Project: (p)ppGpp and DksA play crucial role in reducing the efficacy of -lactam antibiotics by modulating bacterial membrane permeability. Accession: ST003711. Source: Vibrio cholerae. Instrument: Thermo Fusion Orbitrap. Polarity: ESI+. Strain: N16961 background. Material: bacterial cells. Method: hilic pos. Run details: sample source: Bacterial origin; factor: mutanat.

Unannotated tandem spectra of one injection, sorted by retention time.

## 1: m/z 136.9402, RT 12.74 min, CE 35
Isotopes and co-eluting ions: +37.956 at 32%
strong (>30%): 81.070 95.086
medium (5-30%): 79.029 80.927 132.108

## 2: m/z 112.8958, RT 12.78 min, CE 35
strong (>30%): 54.910 83.550 86.311 97.511 112.896

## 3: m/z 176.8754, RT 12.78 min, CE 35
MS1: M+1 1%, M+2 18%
strong (>30%): 176.876
medium (5-30%): 50.938 72.039 86.010 126.012 159.852 166.980

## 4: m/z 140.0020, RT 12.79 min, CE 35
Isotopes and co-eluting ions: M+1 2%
strong (>30%): 62.582 69.034 69.111 83.327
medium (5-30%): 52.179 55.128 57.441 58.788 61.382 91.747 111.861 115.795 118.654 121.485

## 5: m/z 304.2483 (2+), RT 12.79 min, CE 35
strong (>30%): 69.070 111.117
medium (5-30%): 112.896 114.893 173.536 199.170 244.835 378.749
weak (<5%): 55.055 65.088 74.663 103.106 185.611 187.602

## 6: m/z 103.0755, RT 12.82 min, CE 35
strong (>30%): 87.798 98.521

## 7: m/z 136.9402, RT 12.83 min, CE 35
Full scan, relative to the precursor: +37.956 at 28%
strong (>30%): 69.037 81.070 95.086
medium (5-30%): 100.138

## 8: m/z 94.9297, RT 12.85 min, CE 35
strong (>30%): 50.101 55.506 59.296 82.726

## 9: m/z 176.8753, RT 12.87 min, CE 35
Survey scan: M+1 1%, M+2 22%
strong (>30%): 176.876
medium (5-30%): 66.273 75.727 111.079

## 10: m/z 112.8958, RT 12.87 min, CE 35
strong (>30%): 54.976 59.208 62.348 82.381 87.409 112.896

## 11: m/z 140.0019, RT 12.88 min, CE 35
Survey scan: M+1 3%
strong (>30%): 69.034 71.914 73.357 74.494 81.648 88.357

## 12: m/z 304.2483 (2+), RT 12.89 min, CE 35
strong (>30%): 69.070 111.117
medium (5-30%): 65.371 112.896 114.893 147.218 149.968 149.976 149.991 150.006 156.345 199.170 278.639 322.658

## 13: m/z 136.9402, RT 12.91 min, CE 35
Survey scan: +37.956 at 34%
strong (>30%): 81.070 95.086

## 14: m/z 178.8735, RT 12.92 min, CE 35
strong (>30%): 54.923 71.082 76.958 88.022 144.066 175.879

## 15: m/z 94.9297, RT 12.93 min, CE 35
strong (>30%): 55.631 70.512 79.309 90.831 94.930

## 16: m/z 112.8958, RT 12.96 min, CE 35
strong (>30%): 50.721 54.089 57.389 62.283 82.082 112.896

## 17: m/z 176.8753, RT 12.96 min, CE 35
strong (>30%): 176.876
medium (5-30%): 73.971 121.868 156.065

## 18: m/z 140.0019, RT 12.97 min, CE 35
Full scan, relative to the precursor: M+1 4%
strong (>30%): 59.913 62.307 69.034 88.715 127.641
medium (5-30%): 82.263

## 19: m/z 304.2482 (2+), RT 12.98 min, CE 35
strong (>30%): 69.070 111.117
medium (5-30%): 50.181 53.276 112.896 114.893 149.968 149.975 149.982 149.997 173.536 199.170 258.340 582.442

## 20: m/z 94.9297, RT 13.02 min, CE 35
strong (>30%): 65.947 70.918 80.046

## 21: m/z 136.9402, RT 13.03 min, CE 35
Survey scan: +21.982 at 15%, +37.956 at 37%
strong (>30%): 50.911 81.070 85.892 95.086

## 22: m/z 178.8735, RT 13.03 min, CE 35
strong (>30%): 56.014 79.905 88.022 118.897 178.874

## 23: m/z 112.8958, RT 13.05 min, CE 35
strong (>30%): 68.020 96.970 112.896

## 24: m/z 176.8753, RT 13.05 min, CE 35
strong (>30%): 176.876
medium (5-30%): 51.576 55.537 61.484 71.328 82.054 89.769 103.201 147.780 154.230 157.239 166.102

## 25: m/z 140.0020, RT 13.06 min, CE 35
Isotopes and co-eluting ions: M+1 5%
strong (>30%): 69.034 71.002 81.303 87.626 88.517 118.011

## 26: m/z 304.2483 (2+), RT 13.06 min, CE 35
strong (>30%): 69.070 111.117
medium (5-30%): 112.896 114.894 119.335 199.170 534.375 574.657
weak (<5%): 83.086 113.905 113.910 200.278 205.108 565.533

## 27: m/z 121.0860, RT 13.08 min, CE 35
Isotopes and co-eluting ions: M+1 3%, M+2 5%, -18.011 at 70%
strong (>30%): 56.770 63.663 65.473 65.898 70.063 75.047 91.823

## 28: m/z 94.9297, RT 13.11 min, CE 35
strong (>30%): 53.099 55.198 66.011 66.653 79.257

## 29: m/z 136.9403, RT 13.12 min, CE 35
strong (>30%): 67.904 69.063 70.075 79.055 81.070 109.113 118.121

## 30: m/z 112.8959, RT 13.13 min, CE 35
strong (>30%): 60.047 62.087 72.056 95.899 111.022 112.896
